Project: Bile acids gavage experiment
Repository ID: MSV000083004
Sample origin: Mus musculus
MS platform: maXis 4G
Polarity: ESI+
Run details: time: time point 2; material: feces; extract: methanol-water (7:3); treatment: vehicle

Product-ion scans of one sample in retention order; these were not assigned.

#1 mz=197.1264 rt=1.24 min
[
84.967 (11%)
138.941 (10%)
156.964 (11%)
174.945 (9%)
174.974 (100%)
175.977 (12%)
176.985 (10%)
188.971 (22%)
192.988 (13%)
194.994 (16%)
]

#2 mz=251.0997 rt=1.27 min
[
84.090 (7%)
144.061 (7%)
166.103 (7%)
180.920 (17%)
188.027 (10%)
198.934 (32%)
204.941 (9%)
216.947 (8%)
234.951 (100%)
235.950 (10%)
]

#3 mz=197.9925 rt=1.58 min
[
78.985 (9%)
116.935 (12%)
120.956 (8%)
138.956 (20%)
145.068 (8%)
156.961 (12%)
168.928 (8%)
174.974 (100%)
176.979 (28%)
192.984 (18%)
]

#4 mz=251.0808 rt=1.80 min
[
91.057 (11%)
105.073 (11%)
162.052 (11%)
174.985 (18%)
188.973 (8%)
197.016 (9%)
198.933 (32%)
216.939 (14%)
234.950 (100%)
235.950 (11%)
]

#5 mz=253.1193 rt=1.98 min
[
142.066 (11%)
174.988 (13%)
181.036 (14%)
198.929 (44%)
200.942 (10%)
204.946 (11%)
216.934 (20%)
234.951 (100%)
235.949 (10%)
236.955 (14%)
]

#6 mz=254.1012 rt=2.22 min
[
82.952 (8%)
91.058 (8%)
103.060 (10%)
110.075 (13%)
117.061 (10%)
198.927 (17%)
216.944 (10%)
234.951 (100%)
235.951 (16%)
236.950 (12%)
]

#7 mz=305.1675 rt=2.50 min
[
120.082 (19%)
136.079 (47%)
137.109 (100%)
175.122 (17%)
220.183 (23%)
221.164 (58%)
222.198 (20%)
262.185 (30%)
264.207 (84%)
266.184 (49%)
]

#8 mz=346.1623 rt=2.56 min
[
123.083 (12%)
132.050 (10%)
150.062 (11%)
184.076 (41%)
185.085 (35%)
186.089 (31%)
246.116 (12%)
284.126 (60%)
285.136 (100%)
286.140 (13%)
]

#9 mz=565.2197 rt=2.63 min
[
84.088 (12%)
134.100 (83%)
135.102 (17%)
136.080 (14%)
195.112 (12%)
197.129 (100%)
198.132 (23%)
204.094 (11%)
223.110 (9%)
385.160 (13%)
]

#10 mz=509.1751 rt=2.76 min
[
144.082 (27%)
170.061 (100%)
171.064 (19%)
175.122 (16%)
184.069 (16%)
186.091 (25%)
196.078 (23%)
210.093 (21%)
214.087 (84%)
215.089 (18%)
]

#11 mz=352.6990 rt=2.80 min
[
144.083 (16%)
158.095 (42%)
159.117 (100%)
162.056 (21%)
175.120 (50%)
187.109 (20%)
215.145 (18%)
243.133 (14%)
259.141 (29%)
276.167 (52%)
]

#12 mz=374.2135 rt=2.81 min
[
84.050 (11%)
136.077 (13%)
139.043 (11%)
144.102 (10%)
162.057 (100%)
208.057 (57%)
209.065 (21%)
246.013 (11%)
282.024 (40%)
300.038 (17%)
]

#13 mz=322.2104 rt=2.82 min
[
150.116 (10%)
151.125 (100%)
152.126 (13%)
162.059 (8%)
235.180 (42%)
276.205 (14%)
278.221 (43%)
279.226 (10%)
280.202 (19%)
322.211 (41%)
]

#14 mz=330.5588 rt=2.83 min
[
162.057 (100%)
163.060 (10%)
208.060 (33%)
246.006 (11%)
254.033 (11%)
256.049 (15%)
264.017 (15%)
282.027 (56%)
283.028 (8%)
300.038 (27%)
]

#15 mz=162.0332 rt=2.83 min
[
89.043 (30%)
106.068 (12%)
116.054 (100%)
117.057 (18%)
133.054 (15%)
134.063 (58%)
135.067 (9%)
144.048 (89%)
145.052 (12%)
146.066 (14%)
]

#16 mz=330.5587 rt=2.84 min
[
162.057 (100%)
163.059 (9%)
208.061 (8%)
238.039 (10%)
246.007 (11%)
256.050 (17%)
264.018 (11%)
282.027 (53%)
283.031 (7%)
300.039 (10%)
]

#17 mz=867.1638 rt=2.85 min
[
208.061 (8%)
453.058 (100%)
454.062 (22%)
455.065 (4%)
471.069 (38%)
472.073 (9%)
]

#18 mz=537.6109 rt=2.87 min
[
162.057 (51%)
163.062 (5%)
190.051 (36%)
208.061 (100%)
209.065 (12%)
282.028 (14%)
453.058 (73%)
454.063 (16%)
471.070 (30%)
472.073 (7%)
]

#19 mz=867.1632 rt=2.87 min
[
208.061 (10%)
453.059 (100%)
454.063 (21%)
455.064 (4%)
471.069 (39%)
472.074 (9%)
]

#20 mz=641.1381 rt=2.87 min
[
162.057 (14%)
190.052 (23%)
208.061 (100%)
209.065 (10%)
230.042 (15%)
453.059 (58%)
454.062 (12%)
455.065 (3%)
471.069 (24%)
472.072 (6%)
]

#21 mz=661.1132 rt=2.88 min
[
162.056 (11%)
208.062 (17%)
264.018 (9%)
282.028 (63%)
283.033 (9%)
300.041 (20%)
453.060 (100%)
454.064 (20%)
471.069 (38%)
472.073 (6%)
]

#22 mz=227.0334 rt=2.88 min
[
116.054 (12%)
134.063 (13%)
144.047 (24%)
162.057 (100%)
163.061 (10%)
174.026 (11%)
202.020 (6%)
208.028 (9%)
210.044 (23%)
220.030 (9%)
]

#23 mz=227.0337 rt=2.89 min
[
116.055 (20%)
135.066 (11%)
144.048 (37%)
162.057 (100%)
163.061 (16%)
174.022 (15%)
192.035 (13%)
202.017 (10%)
210.045 (34%)
218.016 (11%)
]

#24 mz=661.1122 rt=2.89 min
[
162.059 (38%)
208.062 (35%)
264.018 (21%)
282.028 (100%)
283.033 (14%)
300.041 (38%)
453.055 (100%)
454.060 (41%)
471.070 (44%)
472.072 (17%)
]

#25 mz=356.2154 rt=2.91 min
[
110.075 (46%)
136.079 (15%)
156.077 (30%)
162.057 (52%)
187.110 (11%)
197.132 (11%)
246.185 (12%)
282.030 (16%)
310.210 (37%)
356.214 (100%)
]

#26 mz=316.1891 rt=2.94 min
[
85.035 (5%)
86.101 (6%)
132.045 (8%)
162.055 (7%)
231.077 (29%)
233.146 (7%)
259.119 (34%)
277.129 (100%)
284.114 (12%)
302.122 (44%)
]

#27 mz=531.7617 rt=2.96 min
[
120.084 (100%)
159.117 (11%)
165.103 (52%)
175.123 (12%)
208.061 (13%)
242.079 (12%)
259.110 (16%)
274.189 (34%)
276.133 (37%)
333.156 (12%)
]

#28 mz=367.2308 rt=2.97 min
[
84.088 (21%)
110.076 (12%)
130.087 (19%)
136.078 (25%)
137.071 (29%)
148.077 (12%)
174.091 (11%)
179.119 (100%)
180.121 (15%)
249.092 (14%)
]

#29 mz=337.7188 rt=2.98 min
[
86.102 (66%)
129.105 (34%)
130.089 (37%)
147.116 (40%)
157.135 (100%)
185.129 (73%)
185.167 (25%)
234.125 (24%)
258.145 (50%)
276.154 (26%)
]

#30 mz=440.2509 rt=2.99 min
[
107.053 (60%)
121.031 (28%)
147.047 (28%)
246.111 (51%)
253.087 (41%)
352.154 (100%)
353.155 (40%)
369.182 (51%)
423.235 (29%)
440.252 (38%)
]

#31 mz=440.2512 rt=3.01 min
[
107.055 (28%)
246.115 (72%)
247.115 (20%)
253.087 (44%)
352.152 (100%)
353.157 (26%)
369.183 (54%)
370.176 (16%)
423.223 (50%)
440.250 (26%)
]

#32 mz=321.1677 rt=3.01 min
[
104.055 (17%)
130.090 (20%)
136.079 (70%)
146.065 (23%)
147.115 (34%)
178.087 (20%)
223.109 (100%)
224.114 (19%)
251.103 (20%)
260.195 (19%)
]

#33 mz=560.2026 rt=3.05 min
[
201.056 (62%)
215.139 (100%)
216.142 (28%)
243.132 (24%)
256.057 (27%)
298.110 (31%)
323.090 (40%)
422.159 (78%)
439.188 (78%)
531.325 (25%)
]

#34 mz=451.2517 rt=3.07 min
[
86.102 (30%)
136.078 (19%)
147.117 (25%)
157.135 (100%)
185.130 (26%)
215.140 (21%)
240.099 (27%)
258.106 (18%)
311.133 (23%)
437.205 (20%)
]

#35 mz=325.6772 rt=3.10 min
[
103.059 (12%)
110.077 (15%)
120.084 (100%)
130.089 (62%)
136.079 (23%)
147.116 (35%)
196.145 (65%)
197.131 (58%)
235.111 (39%)
294.178 (13%)
]

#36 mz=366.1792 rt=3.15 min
[
104.057 (40%)
110.075 (100%)
136.081 (22%)
172.119 (26%)
181.108 (23%)
192.075 (25%)
209.102 (25%)
217.137 (36%)
279.136 (44%)
322.187 (26%)
]

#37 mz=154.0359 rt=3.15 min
[
118.069 (9%)
128.052 (100%)
129.050 (13%)
130.073 (8%)
133.057 (9%)
134.942 (7%)
143.048 (6%)
145.053 (11%)
146.062 (73%)
147.068 (14%)
]

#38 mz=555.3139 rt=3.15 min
[
100.079 (29%)
146.063 (28%)
155.117 (20%)
192.065 (39%)
221.130 (15%)
271.209 (15%)
421.212 (29%)
537.305 (100%)
538.303 (31%)
555.315 (95%)
]

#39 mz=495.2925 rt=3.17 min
[
112.117 (22%)
155.121 (29%)
225.093 (17%)
253.088 (11%)
350.171 (13%)
421.211 (20%)
466.269 (39%)
467.272 (14%)
478.268 (19%)
495.293 (100%)
]

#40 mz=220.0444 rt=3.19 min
[
91.058 (5%)
118.068 (9%)
128.053 (46%)
129.048 (9%)
132.047 (12%)
146.061 (100%)
147.069 (12%)
186.022 (16%)
202.014 (17%)
217.987 (8%)
]

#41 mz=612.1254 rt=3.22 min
[
192.067 (7%)
230.013 (8%)
248.023 (16%)
266.033 (100%)
267.035 (9%)
284.044 (18%)
421.069 (91%)
422.073 (24%)
439.080 (33%)
440.081 (7%)
]

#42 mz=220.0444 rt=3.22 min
[
118.067 (5%)
128.054 (26%)
129.051 (6%)
132.048 (7%)
146.062 (100%)
184.009 (13%)
186.024 (5%)
201.995 (9%)
202.016 (11%)
210.047 (4%)
]

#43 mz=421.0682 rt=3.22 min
[
120.088 (10%)
146.065 (20%)
222.043 (12%)
230.013 (19%)
238.037 (39%)
240.053 (35%)
248.023 (27%)
266.033 (100%)
267.038 (14%)
284.045 (18%)
]

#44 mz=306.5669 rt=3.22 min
[
146.063 (100%)
147.065 (12%)
220.028 (8%)
222.042 (7%)
230.013 (9%)
238.037 (26%)
240.054 (23%)
248.025 (10%)
266.033 (46%)
284.042 (8%)
]

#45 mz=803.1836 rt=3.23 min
[
174.059 (4%)
266.034 (11%)
283.124 (4%)
318.136 (4%)
375.134 (5%)
421.019 (5%)
421.068 (100%)
422.073 (17%)
439.075 (28%)
440.086 (12%)
]

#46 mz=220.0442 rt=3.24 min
[
107.054 (22%)
128.051 (43%)
130.068 (11%)
132.048 (11%)
146.062 (100%)
147.065 (14%)
184.010 (17%)
186.025 (15%)
202.023 (25%)
203.030 (11%)
]

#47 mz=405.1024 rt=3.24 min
[
120.085 (18%)
129.102 (14%)
136.080 (50%)
147.116 (17%)
201.122 (23%)
202.089 (15%)
214.047 (100%)
246.124 (26%)
247.107 (14%)
266.036 (15%)
]

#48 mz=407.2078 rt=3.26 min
[
84.087 (32%)
120.083 (50%)
129.105 (32%)
130.091 (50%)
136.078 (100%)
147.116 (99%)
175.120 (33%)
247.105 (80%)
294.179 (75%)
403.159 (40%)
]

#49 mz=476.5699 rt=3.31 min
[
86.101 (23%)
110.074 (18%)
120.085 (74%)
157.136 (88%)
185.128 (48%)
219.149 (100%)
247.145 (39%)
251.125 (44%)
351.085 (28%)
417.219 (18%)
]

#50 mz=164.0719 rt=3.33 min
[
91.059 (50%)
94.070 (45%)
104.054 (42%)
117.060 (22%)
118.069 (71%)
119.053 (23%)
122.064 (82%)
123.068 (18%)
146.061 (44%)
164.072 (100%)
]

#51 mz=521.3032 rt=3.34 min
[
157.098 (31%)
157.136 (52%)
169.136 (35%)
185.093 (33%)
185.128 (100%)
197.129 (36%)
272.159 (40%)
360.191 (20%)
385.729 (37%)
473.282 (27%)
]

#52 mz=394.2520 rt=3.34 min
[
116.074 (16%)
120.084 (18%)
135.120 (18%)
164.072 (100%)
175.122 (46%)
185.168 (78%)
189.086 (20%)
270.139 (15%)
271.174 (25%)
279.129 (14%)
]

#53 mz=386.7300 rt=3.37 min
[
142.092 (21%)
147.114 (35%)
171.114 (17%)
187.108 (100%)
188.112 (15%)
228.133 (28%)
260.193 (23%)
299.167 (30%)
317.216 (20%)
385.216 (17%)
]

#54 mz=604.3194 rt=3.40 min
[
150.094 (41%)
180.105 (25%)
206.119 (100%)
216.130 (20%)
275.179 (47%)
377.190 (17%)
520.279 (71%)
532.282 (21%)
550.289 (39%)
604.323 (43%)
]

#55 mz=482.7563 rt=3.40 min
[
86.101 (9%)
175.122 (14%)
187.146 (100%)
188.149 (12%)
211.145 (6%)
215.139 (66%)
229.149 (7%)
239.142 (7%)
300.121 (8%)
425.212 (21%)
]

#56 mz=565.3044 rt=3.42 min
[
86.103 (11%)
147.082 (11%)
185.128 (18%)
199.181 (100%)
200.182 (14%)
227.173 (18%)
272.122 (11%)
323.112 (10%)
349.178 (12%)
377.177 (15%)
]

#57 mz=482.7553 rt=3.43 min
[
110.075 (20%)
129.104 (22%)
156.080 (100%)
175.117 (24%)
179.105 (18%)
187.145 (61%)
188.148 (18%)
199.180 (16%)
215.139 (37%)
226.125 (16%)
]

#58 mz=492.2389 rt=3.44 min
[
110.075 (15%)
116.073 (13%)
130.087 (13%)
193.113 (18%)
249.111 (12%)
251.132 (14%)
260.197 (15%)
265.104 (100%)
266.104 (16%)
299.082 (14%)
]

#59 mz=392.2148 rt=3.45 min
[
98.101 (100%)
116.072 (16%)
120.084 (47%)
129.107 (21%)
136.079 (24%)
171.150 (28%)
175.119 (32%)
187.146 (29%)
199.146 (66%)
200.147 (14%)
]

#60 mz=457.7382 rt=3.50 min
[
86.102 (27%)
110.076 (81%)
120.083 (50%)
136.082 (24%)
156.076 (48%)
157.136 (100%)
185.130 (76%)
185.164 (25%)
270.117 (44%)
385.150 (36%)
]

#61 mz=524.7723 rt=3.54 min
[
102.062 (8%)
129.106 (100%)
157.100 (45%)
175.120 (28%)
201.125 (8%)
226.085 (10%)
288.202 (20%)
359.121 (12%)
395.158 (9%)
435.269 (33%)
]

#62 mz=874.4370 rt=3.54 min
[
214.118 (57%)
263.140 (29%)
300.129 (27%)
313.184 (42%)
399.199 (26%)
501.271 (26%)
595.283 (22%)
612.308 (100%)
613.314 (30%)
874.445 (47%)
]

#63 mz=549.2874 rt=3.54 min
[
116.074 (33%)
120.084 (25%)
180.103 (12%)
206.117 (13%)
215.142 (15%)
223.145 (100%)
224.148 (17%)
251.138 (50%)
252.139 (13%)
263.138 (24%)
]

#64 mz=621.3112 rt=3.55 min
[
116.075 (17%)
263.137 (100%)
264.137 (19%)
295.165 (17%)
323.161 (30%)
470.236 (36%)
506.237 (19%)
555.285 (27%)
585.278 (17%)
621.312 (39%)
]

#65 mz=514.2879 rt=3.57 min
[
120.085 (18%)
136.079 (62%)
206.119 (100%)
223.108 (13%)
260.129 (24%)
275.138 (22%)
277.157 (15%)
277.188 (33%)
278.142 (34%)
496.287 (14%)
]

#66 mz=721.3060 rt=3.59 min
[
187.147 (32%)
201.123 (100%)
215.140 (23%)
229.121 (53%)
312.158 (40%)
330.170 (19%)
379.226 (15%)
397.243 (22%)
425.234 (29%)
443.247 (12%)
]

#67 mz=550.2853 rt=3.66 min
[
120.084 (32%)
136.076 (17%)
143.120 (20%)
150.057 (21%)
156.077 (16%)
206.119 (100%)
215.137 (16%)
220.135 (27%)
223.141 (17%)
425.239 (54%)
]

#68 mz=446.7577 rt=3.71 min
[
120.082 (38%)
136.079 (21%)
145.099 (100%)
147.114 (23%)
173.092 (25%)
260.198 (38%)
263.101 (41%)
314.169 (27%)
334.140 (22%)
362.168 (37%)
]

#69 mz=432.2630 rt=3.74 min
[
136.079 (45%)
147.116 (21%)
159.067 (22%)
187.108 (18%)
215.101 (18%)
216.123 (100%)
249.158 (18%)
279.096 (19%)
378.165 (20%)
430.241 (22%)
]

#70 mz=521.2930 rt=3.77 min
[
116.073 (54%)
118.091 (68%)
120.084 (50%)
183.150 (27%)
206.124 (26%)
211.142 (87%)
229.153 (31%)
231.170 (100%)
259.161 (25%)
263.137 (27%)
]

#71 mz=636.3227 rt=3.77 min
[
236.111 (19%)
263.139 (100%)
295.160 (19%)
313.178 (16%)
331.182 (18%)
349.195 (46%)
374.189 (17%)
377.191 (45%)
524.262 (25%)
621.306 (17%)
]

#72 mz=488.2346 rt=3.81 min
[
86.102 (9%)
120.084 (15%)
122.064 (8%)
138.058 (34%)
166.052 (100%)
211.144 (11%)
217.130 (20%)
245.129 (13%)
295.168 (11%)
488.237 (9%)
]

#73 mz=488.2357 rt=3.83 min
[
122.063 (22%)
138.059 (26%)
156.082 (21%)
166.052 (100%)
180.105 (17%)
183.147 (17%)
201.122 (15%)
217.133 (23%)
295.168 (21%)
488.243 (21%)
]

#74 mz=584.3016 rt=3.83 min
[
181.100 (51%)
187.147 (100%)
201.124 (19%)
213.124 (18%)
215.139 (30%)
232.143 (18%)
259.110 (19%)
276.173 (18%)
294.180 (19%)
344.116 (20%)
]

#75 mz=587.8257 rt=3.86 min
[
86.100 (13%)
147.113 (12%)
180.102 (21%)
181.099 (14%)
187.146 (100%)
188.153 (14%)
215.135 (21%)
229.150 (16%)
263.133 (16%)
303.172 (16%)
]

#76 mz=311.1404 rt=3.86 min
[
107.052 (13%)
189.076 (10%)
202.075 (10%)
209.109 (10%)
218.074 (12%)
219.081 (24%)
237.090 (12%)
238.093 (11%)
247.074 (100%)
248.078 (19%)
]

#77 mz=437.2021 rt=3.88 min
[
84.086 (8%)
120.084 (11%)
136.078 (16%)
147.042 (10%)
157.105 (8%)
180.106 (26%)
206.113 (7%)
215.136 (7%)
265.085 (6%)
437.201 (100%)
]

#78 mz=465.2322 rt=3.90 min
[
110.070 (6%)
120.085 (8%)
130.071 (5%)
137.066 (7%)
254.072 (7%)
343.124 (5%)
361.138 (7%)
373.097 (5%)
379.154 (6%)
465.235 (100%)
]

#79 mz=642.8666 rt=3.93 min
[
136.076 (26%)
184.113 (28%)
187.146 (26%)
212.103 (90%)
295.141 (100%)
313.145 (37%)
408.225 (62%)
409.214 (31%)
426.236 (46%)
642.868 (36%)
]

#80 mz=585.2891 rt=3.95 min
[
120.085 (9%)
122.065 (8%)
138.058 (24%)
166.051 (100%)
167.057 (9%)
279.133 (6%)
295.163 (25%)
296.167 (8%)
541.259 (8%)
585.288 (26%)
]

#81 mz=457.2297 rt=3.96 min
[
107.053 (14%)
120.085 (14%)
126.095 (16%)
137.063 (11%)
144.103 (20%)
195.112 (10%)
206.117 (100%)
207.124 (13%)
292.152 (17%)
309.173 (26%)
]

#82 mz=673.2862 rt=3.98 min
[
173.130 (42%)
201.122 (12%)
202.084 (13%)
211.145 (15%)
245.125 (16%)
343.168 (14%)
344.166 (61%)
469.260 (22%)
548.202 (28%)
673.289 (100%)
]

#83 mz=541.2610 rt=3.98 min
[
120.085 (20%)
126.059 (12%)
138.057 (17%)
144.104 (14%)
147.116 (13%)
166.052 (55%)
251.140 (100%)
252.140 (22%)
252.175 (18%)
541.264 (60%)
]

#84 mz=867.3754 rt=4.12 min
[
177.057 (15%)
235.129 (8%)
309.218 (8%)
423.205 (9%)
536.294 (8%)
550.101 (11%)
557.315 (8%)
621.159 (9%)
656.301 (9%)
867.374 (100%)
]

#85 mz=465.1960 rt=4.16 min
[
110.074 (21%)
120.086 (17%)
133.035 (13%)
156.078 (68%)
180.099 (13%)
185.137 (17%)
187.145 (34%)
263.075 (15%)
463.260 (17%)
465.195 (100%)
]

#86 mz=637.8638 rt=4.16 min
[
186.124 (26%)
199.142 (22%)
199.179 (48%)
227.175 (100%)
229.160 (29%)
263.140 (43%)
326.244 (94%)
357.148 (21%)
380.188 (22%)
588.369 (22%)
]

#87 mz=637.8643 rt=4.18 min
[
166.086 (15%)
199.179 (40%)
213.160 (15%)
215.140 (15%)
227.175 (100%)
263.137 (40%)
285.155 (17%)
326.237 (62%)
425.306 (25%)
607.282 (15%)
]

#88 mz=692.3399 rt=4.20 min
[
130.067 (90%)
147.116 (33%)
159.093 (100%)
187.144 (23%)
235.119 (41%)
260.193 (34%)
263.139 (19%)
373.277 (22%)
504.320 (18%)
626.265 (16%)
]

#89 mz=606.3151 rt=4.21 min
[
120.087 (18%)
206.118 (100%)
207.121 (17%)
236.129 (12%)
277.192 (75%)
278.193 (17%)
359.163 (16%)
440.252 (78%)
441.252 (25%)
458.264 (61%)
]

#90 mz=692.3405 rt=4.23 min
[
130.068 (98%)
147.115 (29%)
159.093 (100%)
187.088 (28%)
187.145 (24%)
215.141 (30%)
229.124 (19%)
235.115 (20%)
260.195 (28%)
690.275 (20%)
]

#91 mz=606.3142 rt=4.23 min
[
206.118 (100%)
207.121 (11%)
277.192 (65%)
278.194 (15%)
299.143 (9%)
425.245 (8%)
440.254 (45%)
441.253 (24%)
458.262 (32%)
606.316 (20%)
]

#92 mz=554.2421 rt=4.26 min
[
110.073 (16%)
120.083 (25%)
136.083 (23%)
180.108 (19%)
197.132 (16%)
233.160 (26%)
261.163 (14%)
323.083 (14%)
537.240 (13%)
554.245 (100%)
]

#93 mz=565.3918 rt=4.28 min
[
116.076 (9%)
120.087 (7%)
175.119 (15%)
187.109 (6%)
187.153 (7%)
241.131 (7%)
461.197 (7%)
563.315 (21%)
563.355 (23%)
565.391 (100%)
]

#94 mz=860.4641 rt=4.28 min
[
147.120 (12%)
159.095 (19%)
233.164 (23%)
244.164 (100%)
263.137 (12%)
433.166 (17%)
447.238 (29%)
555.352 (24%)
669.401 (14%)
782.497 (10%)
]

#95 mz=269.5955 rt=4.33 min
[
123.089 (10%)
145.032 (15%)
147.047 (17%)
159.123 (12%)
163.039 (10%)
175.060 (10%)
177.056 (100%)
253.022 (22%)
254.010 (14%)
255.016 (16%)
]

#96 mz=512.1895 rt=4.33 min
[
177.055 (17%)
180.103 (14%)
227.144 (12%)
329.165 (15%)
335.233 (18%)
373.161 (100%)
374.168 (22%)
399.149 (17%)
496.206 (43%)
497.226 (14%)
]

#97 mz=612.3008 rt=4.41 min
[
86.102 (3%)
120.084 (2%)
130.084 (2%)
180.103 (6%)
210.078 (13%)
211.084 (2%)
263.137 (6%)
323.159 (4%)
609.319 (2%)
612.302 (100%)
]

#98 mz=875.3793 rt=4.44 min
[
177.059 (7%)
212.103 (4%)
247.171 (4%)
267.168 (5%)
447.290 (5%)
534.260 (4%)
593.338 (5%)
873.366 (5%)
873.454 (4%)
875.384 (100%)
]

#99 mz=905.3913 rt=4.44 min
[
149.055 (1%)
180.096 (1%)
201.128 (2%)
343.157 (2%)
443.223 (2%)
512.302 (2%)
593.326 (3%)
594.327 (1%)
595.342 (2%)
905.395 (100%)
]

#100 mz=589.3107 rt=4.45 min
[
343.164 (100%)
344.169 (24%)
466.231 (14%)
467.238 (20%)
468.247 (13%)
469.254 (7%)
]

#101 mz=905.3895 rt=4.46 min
[
180.108 (4%)
229.156 (2%)
482.218 (5%)
483.240 (3%)
552.414 (2%)
574.238 (3%)
591.322 (2%)
593.321 (2%)
903.384 (7%)
905.395 (100%)
]

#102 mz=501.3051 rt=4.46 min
[
86.101 (12%)
98.101 (28%)
116.075 (22%)
132.084 (14%)
134.101 (22%)
217.170 (65%)
229.152 (8%)
245.165 (100%)
246.170 (7%)
273.159 (32%)
]

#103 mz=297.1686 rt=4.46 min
[
110.063 (33%)
124.078 (63%)
125.087 (28%)
164.074 (25%)
180.101 (28%)
211.122 (37%)
212.127 (29%)
271.138 (25%)
283.144 (32%)
285.158 (100%)
]

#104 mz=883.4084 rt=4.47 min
[
323.091 (43%)
387.081 (9%)
422.160 (10%)
439.189 (33%)
440.192 (9%)
589.253 (14%)
615.234 (8%)
617.248 (100%)
618.252 (31%)
883.417 (9%)
]

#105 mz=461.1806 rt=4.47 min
[
116.074 (21%)
120.084 (100%)
121.087 (17%)
170.120 (39%)
198.114 (22%)
228.047 (39%)
263.136 (24%)
264.140 (15%)
369.059 (15%)
387.074 (37%)
]

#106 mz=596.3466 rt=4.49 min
[
343.164 (38%)
344.170 (100%)
345.175 (53%)
346.179 (7%)
468.247 (14%)
469.254 (14%)
470.262 (35%)
471.267 (11%)
593.331 (11%)
594.335 (9%)
]

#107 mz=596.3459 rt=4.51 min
[
343.164 (33%)
344.172 (100%)
345.176 (42%)
346.180 (8%)
468.250 (16%)
469.253 (16%)
470.262 (21%)
593.331 (12%)
594.336 (11%)
596.352 (7%)
]

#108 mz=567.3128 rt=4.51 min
[
180.105 (23%)
191.080 (32%)
216.140 (19%)
234.148 (30%)
311.175 (100%)
312.175 (17%)
322.154 (22%)
471.310 (18%)
565.363 (30%)
567.314 (57%)
]

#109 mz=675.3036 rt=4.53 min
[
143.121 (7%)
180.103 (83%)
181.105 (9%)
263.147 (8%)
305.188 (8%)
383.126 (100%)
384.133 (16%)
385.133 (12%)
470.271 (8%)
471.269 (9%)
]

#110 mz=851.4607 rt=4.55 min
[
169.103 (12%)
245.188 (15%)
282.180 (35%)
292.125 (14%)
411.199 (18%)
413.274 (100%)
414.275 (19%)
607.286 (21%)
720.370 (18%)
851.469 (30%)
]

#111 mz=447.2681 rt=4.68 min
[
107.089 (19%)
120.082 (10%)
145.031 (10%)
165.090 (16%)
187.152 (13%)
193.119 (11%)
194.129 (12%)
229.163 (10%)
429.256 (10%)
447.268 (100%)
]

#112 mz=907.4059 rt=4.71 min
[
116.076 (7%)
180.104 (11%)
181.055 (6%)
244.124 (8%)
245.112 (7%)
303.173 (7%)
331.083 (6%)
396.116 (6%)
427.239 (6%)
907.408 (100%)
]

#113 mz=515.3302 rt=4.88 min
[
182.098 (6%)
184.076 (6%)
293.208 (6%)
355.257 (7%)
369.194 (6%)
413.261 (8%)
414.269 (15%)
497.328 (6%)
513.312 (10%)
515.333 (100%)
]

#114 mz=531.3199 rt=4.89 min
[
142.940 (100%)
156.079 (19%)
170.107 (14%)
213.166 (13%)
241.191 (25%)
413.276 (22%)
417.234 (16%)
447.230 (14%)
529.331 (34%)
531.321 (26%)
]

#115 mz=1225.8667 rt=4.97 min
[
355.262 (11%)
373.272 (37%)
374.275 (9%)
391.282 (29%)
392.285 (8%)
409.293 (14%)
410.298 (4%)
817.581 (100%)
818.584 (51%)
819.586 (13%)
]

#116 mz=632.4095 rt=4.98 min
[
159.119 (10%)
337.252 (8%)
355.260 (100%)
356.266 (27%)
373.272 (62%)
374.270 (10%)
431.275 (59%)
432.272 (7%)
465.246 (4%)
632.411 (28%)
]

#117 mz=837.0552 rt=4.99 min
[
355.262 (8%)
373.271 (14%)
391.282 (3%)
426.319 (11%)
429.257 (5%)
431.274 (100%)
432.277 (19%)
632.411 (10%)
632.915 (9%)
633.413 (4%)
]

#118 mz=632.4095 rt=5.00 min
[
159.119 (16%)
200.139 (11%)
355.259 (100%)
356.266 (24%)
373.270 (61%)
374.274 (17%)
431.275 (55%)
432.283 (11%)
534.210 (12%)
632.403 (27%)
]
